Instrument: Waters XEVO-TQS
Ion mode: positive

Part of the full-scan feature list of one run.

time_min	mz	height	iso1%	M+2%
3.96	158.213	3.1e6	-	-
3.96	97.182	2.2e6	-	-
3.96	98.014	2.1e6	-	-
3.96	160.967	1.7e6	-	-
3.96	165.193	1.5e6	-	-
3.96	196.957	1.5e6	-	-
3.96	132.725	1.3e6	-	-
3.96	130.932	1.3e6	-	-
3.96	131.188	1.3e6	-	-
3.96	204.961	1.3e6	-	-
3.96	294.738	1.2e6	-	-
3.98	131.893	3.1e6	-	-
3.98	83.668	2.0e6	-	-
3.98	125.168	1.9e6	-	-
3.98	280.523	1.6e6	-	-
3.98	71.692	1.5e6	-	-
3.98	164.553	1.3e6	-	-
3.98	161.223	1.3e6	-	-
3.99	117.355	3.3e6	-	-
3.99	110.759	3.2e6	-	-
3.99	56.577	2.5e6	-	-
3.99	97.118	1.7e6	-	-
3.99	132.661	1.3e6	-	-
3.99	96.221	1.1e6	-	-
4.01	137.016	2.3e6	-	-
4.01	84.949	1.9e6	-	-
4.01	131.829	1.7e6	-	-
4.01	58.499	1.7e6	-	-
4.01	159.238	1.5e6	-	-
4.01	97.694	1.5e6	-	-
4.01	83.732	1.4e6	-	-
4.01	68.938	1.2e6	-	-
4.03	110.823	3.6e6	-	-
4.03	57.154	3.5e6	-	-
4.03	195.804	2.7e6	-	-
4.03	131.764	2.5e6	-	-
4.03	195.740	2.2e6	-	-
4.03	95.196	2.1e6	-	-
4.03	159.174	1.8e6	-	-
4.03	139.193	1.6e6	-	-
4.03	149.376	1.6e6	-	-
4.03	186.006	1.4e6	-	-
4.03	112.040	1.4e6	-	-
4.03	124.015	1.1e6	-	-
4.04	154.819	4.3e6	-	-
4.04	152.578	3.3e6	-	-
4.04	57.090	3.2e6	-	-
4.04	97.053	1.9e6	-	-
4.04	176.913	1.5e6	-	-
4.04	85.013	1.3e6	-	-
4.06	155.331	2.9e6	-	-
4.06	132.149	2.1e6	-	-
4.06	71.820	2.1e6	-	-
4.06	95.132	1.8e6	-	-
4.06	103.778	1.7e6	-	-
4.06	174.223	1.6e6	-	-
4.06	197.085	1.6e6	-	-
4.06	116.523	1.5e6	-	-
4.06	219.498	1.5e6	-	-
4.06	158.597	1.4e6	-	-
4.06	111.976	1.4e6	-	-
4.06	176.721	1.1e6	-	-
4.08	196.252	2.9e6	-	-
4.08	97.758	2.3e6	-	-
4.08	117.419	2.3e6	-	-
4.08	120.237	1.5e6	-	-
4.08	109.094	1.5e6	-	-
4.08	85.077	1.3e6	-	-
4.08	109.158	1.3e6	-	-
4.09	110.695	3.0e6	-	-
4.09	137.208	2.1e6	-	-
4.09	177.297	1.8e6	-	-
4.09	81.171	1.7e6	-	-
4.09	132.853	1.6e6	-	-
4.09	97.310	1.5e6	-	-
4.11	177.361	1.9e6	-	-
4.11	196.893	1.8e6	-	-
4.11	84.885	1.4e6	-	-
4.11	132.213	1.2e6	-	-
4.11	90.713	1.1e6	-	-
4.11	125.424	1.0e6	-	-
4.13	132.789	2.1e6	-	-
4.13	72.012	2.0e6	-	-
4.13	55.552	2.0e6	-	-
4.13	294.866	1.5e6	-	-
4.13	85.333	1.2e6	-	-
4.14	60.356	4.2e6	-	-
4.14	158.405	2.9e6	-	-
4.14	56.321	2.1e6	-	-
4.14	218.729	2.1e6	-	-
4.14	176.913	1.6e6	-	-
4.14	95.388	1.4e6	-	-
4.14	161.287	1.4e6	-	-
4.14	124.592	1.3e6	-	-
4.16	196.188	3.6e6	-	-
4.16	157.893	2.7e6	-	-
4.16	165.129	2.0e6	-	-
4.16	72.268	1.3e6	-	-
4.16	80.914	1.1e6	-	-
4.16	96.861	1.1e6	-	-
4.16	73.869	1.1e6	-	-
4.16	159.046	1.1e6	-	-
4.16	143.356	1.0e6	-	-
4.18	180.627	2.6e6	-	-
4.18	103.906	1.8e6	-	-
4.18	295.186	1.8e6	-	-
4.18	104.162	1.5e6	-	-
4.19	165.065	2.2e6	-	-
4.19	173.711	1.4e6	-	-
4.19	154.051	1.3e6	-	-
4.19	84.757	1.1e6	-	-
4.19	74.062	1.0e6	-	-
4.21	294.994	2.9e6	-	-
4.21	181.331	2.5e6	-	-
4.21	69.578	2.0e6	-	-
4.21	83.156	1.5e6	-	-
4.21	219.498	1.5e6	-	-
4.21	98.206	1.2e6	-	-
4.21	116.523	1.2e6	-	-
4.23	104.226	1.9e6	-	-
4.23	165.258	1.9e6	-	-
4.23	165.193	1.7e6	-	-
4.23	137.336	1.5e6	-	-
4.23	175.440	1.3e6	-	-
4.23	136.183	1.3e6	-	-
4.23	91.290	1.2e6	-	-
4.23	133.109	1.2e6	-	-
4.24	140.346	4.2e6	-	-
4.24	148.543	2.1e6	-	-
4.24	364.916	1.5e6	-	-
4.24	120.045	1.5e6	-	-
4.24	205.153	1.4e6	-	-
4.24	110.310	1.2e6	-	-
4.26	184.085	2.3e6	-	-
4.26	177.105	1.9e6	-	-
4.26	155.395	1.9e6	-	-
4.26	123.887	1.8e6	-	-
4.26	365.172	1.4e6	-	-
4.26	142.844	1.3e6	-	-
4.26	154.179	1.3e6	-	-
4.26	71.628	1.2e6	-	-
4.26	161.031	1.1e6	-	-
4.26	96.349	9.5e5	-	-
4.28	137.144	2.2e6	-	-
4.28	177.297	2.0e6	-	-
4.28	98.078	1.6e6	-	-
4.28	109.286	1.2e6	-	-
4.29	104.098	1.9e6	-	-
4.29	164.937	1.8e6	-	-
4.29	165.001	1.8e6	-	-
4.29	104.034	1.5e6	-	-
4.29	294.866	1.3e6	-	-
4.29	197.213	1.1e6	-	-
4.29	88.087	1.1e6	-	-
4.31	194.139	1.8e6	-	-
4.31	157.701	1.6e6	-	-
4.31	103.714	1.4e6	-	-
4.33	103.778	1.7e6	-	-
4.33	142.651	1.7e6	-	-
4.33	180.499	1.7e6	-	-
4.33	294.930	1.6e6	-	-
4.33	96.989	1.3e6	-	-
4.34	133.173	1.9e6	-	-
4.34	174.223	1.7e6	-	-
4.34	364.660	1.7e6	-	-
4.34	294.802	1.6e6	-	-
4.34	194.075	1.5e6	-	-
4.34	143.420	1.4e6	-	-
4.34	135.159	1.4e6	-	-
4.34	134.967	1.1e6	-	-
4.36	176.913	1.6e6	-	-
4.36	194.331	1.4e6	-	-
4.36	194.267	1.0e6	-	-
4.38	295.250	2.4e6	-	-
4.38	58.499	2.4e6	-	-
4.38	193.947	2.1e6	-	-
4.38	132.725	1.8e6	-	-
4.38	295.378	1.3e6	-	-
4.39	158.149	3.1e6	-	-
4.39	71.884	1.6e6	-	-
4.39	137.080	1.5e6	-	-
4.39	110.695	1.5e6	-	-
4.39	365.172	1.5e6	-	-
4.39	143.548	1.2e6	-	-
4.39	68.041	1.0e6	-	-
4.41	55.616	2.0e6	-	-
4.41	57.538	2.0e6	-	-
4.41	71.948	1.7e6	-	-
4.41	91.097	1.4e6	-	-
4.41	91.161	1.3e6	-	-
4.43	58.050	5.0e6	-	-
4.43	152.706	3.7e6	-	-
4.43	103.842	2.2e6	-	-
4.43	157.829	1.9e6	-	-
4.43	294.738	1.6e6	-	-
4.43	97.950	1.5e6	-	-
4.43	104.354	1.5e6	-	-
4.44	56.129	2.5e6	-	-
4.44	134.774	2.3e6	-	-
4.44	195.676	1.9e6	-	-
4.44	84.949	1.9e6	-	-
4.44	218.729	1.8e6	-	-
4.44	71.756	1.4e6	-	-
4.44	82.900	1.4e6	-	-
4.44	133.109	9.8e5	-	-
4.46	72.012	1.8e6	-	-
4.46	120.877	1.7e6	-	-
4.46	84.821	1.5e6	-	-
4.46	123.887	1.5e6	-	-
4.49	117.291	4.0e6	-	-
4.49	295.122	2.1e6	-	-
4.49	104.290	1.9e6	-	-
4.49	58.499	1.8e6	-	-
4.49	121.134	1.5e6	-	-
4.49	158.277	1.4e6	-	-
4.49	219.434	1.3e6	-	-
4.49	197.149	1.2e6	-	-
4.51	181.267	3.9e6	-	-
4.51	280.395	3.1e6	-	-
4.51	55.745	2.3e6	-	-
4.51	132.789	1.6e6	-	-
4.53	57.666	4.0e6	-	-
4.53	180.755	3.6e6	-	-
4.53	280.010	2.5e6	-	-
4.53	158.341	1.6e6	-	-
4.53	110.246	1.5e6	-	-
4.55	103.970	1.8e6	-	-
4.55	174.351	1.5e6	-	-
4.55	85.846	1.3e6	-	-
4.56	71.884	2.6e6	-	-
4.56	58.370	2.4e6	-	-
4.56	120.749	1.6e6	-	-
4.58	82.836	1.7e6	-	-
4.58	135.543	1.4e6	-	-
4.60	148.991	3.0e6	-	-
4.60	279.882	2.9e6	-	-
4.60	158.021	2.5e6	-	-
4.60	367.990	1.6e6	-	-
4.61	91.033	2.7e6	-	-
4.61	234.930	2.6e6	-	-
4.61	367.798	2.0e6	-	-
4.61	165.129	2.0e6	-	-
4.61	182.228	1.2e6	-	-
4.63	70.347	2.2e6	-	-
4.63	668.908	2.1e6	-	-
4.63	133.814	2.0e6	-	-
4.63	121.070	1.9e6	-	-
4.65	346.283	4.1e6	-	-
4.65	345.835	3.9e6	-	-
4.65	56.001	3.8e6	-	-
4.65	111.463	3.0e6	-	-
4.65	120.429	2.5e6	-	-
4.65	668.844	2.2e6	-	-
4.65	647.332	2.2e6	-	-
4.65	235.186	2.1e6	-	-
4.65	164.873	1.9e6	-	-
4.66	119.917	5.2e6	-	-
4.66	345.963	5.2e6	-	-
4.66	346.219	4.4e6	-	-
4.66	83.668	4.4e6	-	-
4.66	95.837	4.1e6	-	-
4.66	295.186	3.4e6	-	-
4.66	345.643	3.1e6	-	-
4.66	95.388	2.9e6	-	-
4.66	324.065	2.8e6	-	-
4.66	97.374	2.5e6	-	-
4.66	324.257	2.4e6	-	-
4.66	647.204	2.3e6	-	-
4.66	69.578	2.3e6	-	-
4.66	124.208	2.2e6	-	-
4.68	85.205	4.9e6	-	-
4.68	119.661	4.2e6	-	-
4.68	345.579	3.3e6	-	-
4.68	324.001	3.3e6	-	-
4.68	102.945	3.1e6	-	-
4.68	647.076	2.9e6	-	-
4.68	124.079	2.9e6	-	-
4.68	647.012	2.8e6	-	-
4.68	112.552	2.8e6	-	-
4.68	137.016	2.5e6	-	-
4.68	136.824	2.3e6	-	-
4.68	323.873	2.3e6	-	-
4.68	234.866	2.1e6	-	-
4.68	646.628	2.0e6	-	-
4.68	120.941	1.9e6	-	-
4.68	182.164	1.8e6	-	-
4.68	122.735	1.6e6	-	-
4.70	346.155	5.2e6	-	-
4.70	119.084	5.1e6	-	-
4.70	174.863	5.1e6	-	-
4.70	119.981	5.0e6	-	-
4.70	346.732	4.4e6	-	-
4.70	96.733	4.1e6	-	-
4.70	324.385	4.0e6	-	-
4.70	347.372	3.9e6	-	-
4.70	118.700	3.6e6	-	-
4.70	112.680	3.4e6	-	-
4.70	346.476	3.1e6	-	-
4.70	91.097	3.0e6	-	-
4.70	183.701	2.5e6	-	-
4.70	122.991	2.4e6	-	-
4.70	103.266	2.2e6	-	-
4.70	226.798	2.2e6	-	-
4.70	345.515	2.2e6	-	-
4.70	85.846	2.0e6	-	-
4.70	86.294	2.0e6	-	-
4.70	323.745	2.0e6	-	-
4.70	72.076	1.9e6	-	-
4.70	164.937	1.8e6	-	-
4.71	345.899	4.9e6	-	-
4.71	212.710	4.6e6	-	-
4.71	345.771	4.5e6	-	-
4.71	84.757	4.1e6	-	-
4.71	96.989	3.9e6	-	-
4.71	97.310	3.8e6	-	-
4.71	346.347	3.7e6	-	-
4.71	96.349	3.6e6	-	-
4.71	85.269	3.6e6	-	-
4.71	68.618	3.3e6	-	-
4.71	324.193	3.1e6	-	-
4.71	97.246	3.1e6	-	-
4.71	137.080	3.0e6	-	-
4.71	119.597	2.9e6	-	-
4.71	234.802	2.9e6	-	-
4.71	102.817	2.8e6	-	-
4.71	103.138	2.8e6	-	-
4.71	323.681	2.8e6	-	-
4.71	113.384	2.7e6	-	-
4.71	83.028	2.6e6	-	-
4.71	235.122	2.5e6	-	-
4.71	136.952	2.4e6	-	-
4.71	84.501	2.3e6	-	-
4.71	234.738	2.2e6	-	-
4.71	132.981	2.2e6	-	-
4.71	134.198	2.0e6	-	-
4.73	347.308	5.2e6	-	-
4.73	84.885	5.1e6	-	-
4.73	119.789	4.8e6	-	-
4.73	85.013	4.5e6	-	-
4.73	98.462	4.0e6	-	-
4.73	345.707	3.8e6	-	-
4.73	84.693	3.7e6	-	-
4.73	346.540	3.7e6	-	-
4.73	97.182	3.6e6	-	-
4.73	84.373	3.6e6	-	-
4.73	83.540	2.7e6	-	-
4.73	323.809	2.6e6	-	-
4.73	646.948	2.5e6	-	-
4.73	136.760	2.5e6	-	-
4.73	102.881	2.5e6	-	-
4.73	82.644	2.2e6	-	-
4.73	235.058	2.0e6	-	-
4.73	90.649	2.0e6	-	-
4.75	57.922	5.0e6	-	-
4.75	213.158	4.7e6	-	-
4.75	96.157	4.3e6	-	-
4.75	96.285	4.2e6	-	-
4.75	324.129	4.2e6	-	-
4.75	83.604	4.1e6	-	-
4.75	120.301	4.1e6	-	-
4.75	119.725	4.1e6	-	-
4.75	119.340	4.1e6	-	-
4.75	213.222	4.1e6	-	-
4.75	85.077	4.1e6	-	-
4.75	125.488	4.0e6	-	-
4.75	91.161	3.3e6	-	-
4.75	84.629	3.3e6	-	-
4.75	90.969	3.2e6	-	-
4.75	103.074	3.1e6	-	-
4.75	90.713	2.7e6	-	-
4.75	57.154	2.7e6	-	-
4.75	669.868	2.6e6	-	-
4.75	227.246	2.6e6	-	-
4.75	527.481	2.5e6	-	-
4.75	123.055	2.3e6	-	-
4.75	226.670	2.1e6	-	-
4.75	347.500	2.1e6	-	-
4.75	103.330	2.0e6	-	-
4.75	123.247	1.6e6	-	-
4.76	95.773	4.9e6	-	-
4.76	95.709	4.3e6	-	-
4.76	99.359	4.3e6	-	-
4.76	84.949	4.2e6	-	-
4.76	120.365	4.2e6	-	-
4.76	95.965	4.1e6	-	-
4.76	97.118	4.0e6	-	-
4.76	213.094	4.0e6	-	-
4.76	85.333	3.7e6	-	-
4.76	96.797	3.7e6	-	-
4.76	212.838	3.6e6	-	-
4.76	90.841	3.6e6	-	-
4.76	212.966	3.3e6	-	-
4.76	346.411	3.1e6	-	-
4.76	227.310	2.7e6	-	-
4.76	347.436	2.7e6	-	-
4.76	109.990	2.6e6	-	-
4.76	91.226	2.6e6	-	-
4.76	212.582	2.5e6	-	-
4.76	102.753	2.5e6	-	-
4.76	369.142	2.5e6	-	-
